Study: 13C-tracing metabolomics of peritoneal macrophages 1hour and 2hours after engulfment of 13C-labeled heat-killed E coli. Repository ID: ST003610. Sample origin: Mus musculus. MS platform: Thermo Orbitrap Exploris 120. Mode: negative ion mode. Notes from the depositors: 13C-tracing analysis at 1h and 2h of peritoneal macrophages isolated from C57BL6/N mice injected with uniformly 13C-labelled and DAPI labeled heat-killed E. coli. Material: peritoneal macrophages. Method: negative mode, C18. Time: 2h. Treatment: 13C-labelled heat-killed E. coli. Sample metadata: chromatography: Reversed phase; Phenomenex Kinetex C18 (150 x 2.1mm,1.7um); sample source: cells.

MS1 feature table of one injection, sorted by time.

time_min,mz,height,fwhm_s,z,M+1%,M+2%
1.97,651.376,1.3e5,1,-,-,-
1.97,465.102,1.3e5,1,-,-,-
1.97,499.327,1.2e5,2,-,-,-
1.97,583.325,9.7e4,1,-,-,-
1.98,421.227,6.8e5,1,1,30,-
1.98,401.302,5.8e5,2,1,22,-
1.98,609.214,2.6e5,1,-,-,-
1.98,337.184,2.3e5,3,-,-,-
1.98,387.287,2.3e5,2,-,-,-
1.98,502.337,2.0e5,1,-,-,-
1.98,251.114,1.5e5,7,-,-,-
1.98,377.258,1.1e5,1,-,-,-
1.98,287.187,1.1e5,8,-,-,-
1.98,455.277,9.1e4,5,-,-,-
1.98,448.167,8.4e4,2,-,-,-
1.98,387.239,8.4e4,2,-,-,-
1.98,384.175,7.0e4,6,-,-,-
1.98,559.304,5.8e5,1,1,33,-
1.98,323.190,3.4e5,1,-,-,-
1.98,963.408,1.8e5,2,-,-,-
1.98,838.597,1.2e5,11,-,-,-
1.98,734.459,1.1e5,3,-,-,-
1.98,701.594,8.6e4,2,-,-,-
1.98,385.140,8.2e4,1,-,-,-
1.99,441.253,5.6e5,1,-,-,-
1.99,327.218,1.3e5,2,-,-,-
1.99,228.169,1.3e5,2,-,-,-
1.99,688.582,8.6e4,3,-,-,-
1.99,329.233,2.9e5,2,-,-,-
1.99,485.279,2.6e5,1,-,-,-
1.99,359.263,2.0e5,4,-,-,-
1.99,497.129,1.8e5,10,-,-,-
1.99,558.333,1.5e5,11,-,-,-
1.99,93.824,1.1e5,6,-,-,-
1.99,535.413,1.0e5,3,-,-,-
1.99,813.471,1.0e5,1,-,-,-
1.99,726.545,9.6e4,2,-,-,-
1.99,159.939,9.6e4,6,-,-,-
1.99,359.171,8.0e4,2,-,-,-
1.99,112.015,7.1e4,2,-,-,-
2.00,529.305,1.6e5,1,-,-,-
2.00,535.304,1.5e5,2,-,-,-
2.00,395.239,1.5e5,7,-,-,-
2.00,112.999,1.0e5,28,-,-,-
2.00,790.596,9.4e4,4,-,-,-
2.00,343.231,8.1e4,2,-,-,-
2.00,271.191,3.1e5,2,-,-,-
2.00,97.328,2.3e5,5,-,-,-
2.00,439.125,2.2e5,2,-,-,-
2.00,397.158,1.9e5,2,-,-,-
2.00,723.382,9.7e4,2,-,-,-
2.00,389.237,9.5e4,12,-,-,-
2.00,329.197,8.3e4,3,-,-,-
2.01,473.403,4.5e5,2,-,-,-
2.01,215.051,2.1e5,2,-,-,-
2.01,747.472,1.8e5,2,1,36,-
2.01,744.555,1.6e5,5,-,-,-
2.01,526.203,1.5e5,13,-,-,-
2.01,289.054,1.4e5,2,-,-,-
2.01,66.591,1.4e5,1,-,-,-
2.01,813.547,1.2e5,2,-,-,-
2.01,827.600,1.1e5,3,-,-,-
2.01,431.177,1.1e5,4,-,-,-
2.01,367.232,9.9e4,1,-,-,-
2.01,277.051,8.5e4,2,-,-,-
2.01,305.067,5.1e5,3,-,-,-
2.01,341.044,4.8e5,3,-,-,-
2.01,305.176,2.8e5,4,-,-,-
2.01,343.041,2.1e5,1,-,-,-
2.01,299.186,1.7e5,3,-,-,-
2.01,403.195,1.6e5,4,-,-,-
2.01,449.312,1.5e5,4,-,-,-
2.01,358.127,1.1e5,2,-,-,-
2.01,439.789,9.4e4,1,-,-,-
2.01,845.675,9.0e4,4,-,-,-
2.01,343.177,7.3e4,3,-,-,-
2.01,357.228,9.0e4,2,-,-,-
2.02,375.278,3.1e5,6,-,-,-
2.02,237.150,2.5e5,5,-,-,-
2.02,228.991,1.1e5,13,-,-,-
2.02,155.108,1.4e5,7,-,-,-
2.02,723.517,1.4e5,12,-,-,-
2.02,389.286,1.4e5,3,-,-,-
2.02,381.247,1.4e5,2,-,-,-
2.02,241.217,1.2e5,10,-,-,-
2.02,371.226,6.8e4,2,-,-,-
2.03,381.232,6.3e5,2,-,-,-
2.03,778.559,4.8e5,10,1,40,-
2.03,353.215,2.9e5,2,1,34,-
2.03,229.145,2.5e5,2,-,-,-
2.03,826.560,2.3e5,9,1,49,49
2.03,959.019,2.0e5,5,2,73,-
2.03,466.307,1.8e5,2,-,-,-
2.03,185.155,1.7e5,4,-,-,-
2.03,842.587,9.6e4,4,-,-,-
2.03,121.016,8.5e4,4,-,-,-
2.03,467.811,3.9e5,2,2,85,-
2.03,97.328,3.5e5,3,-,-,-
2.03,224.028,3.4e5,1,-,-,-
2.03,403.252,2.9e5,15,1,33,-
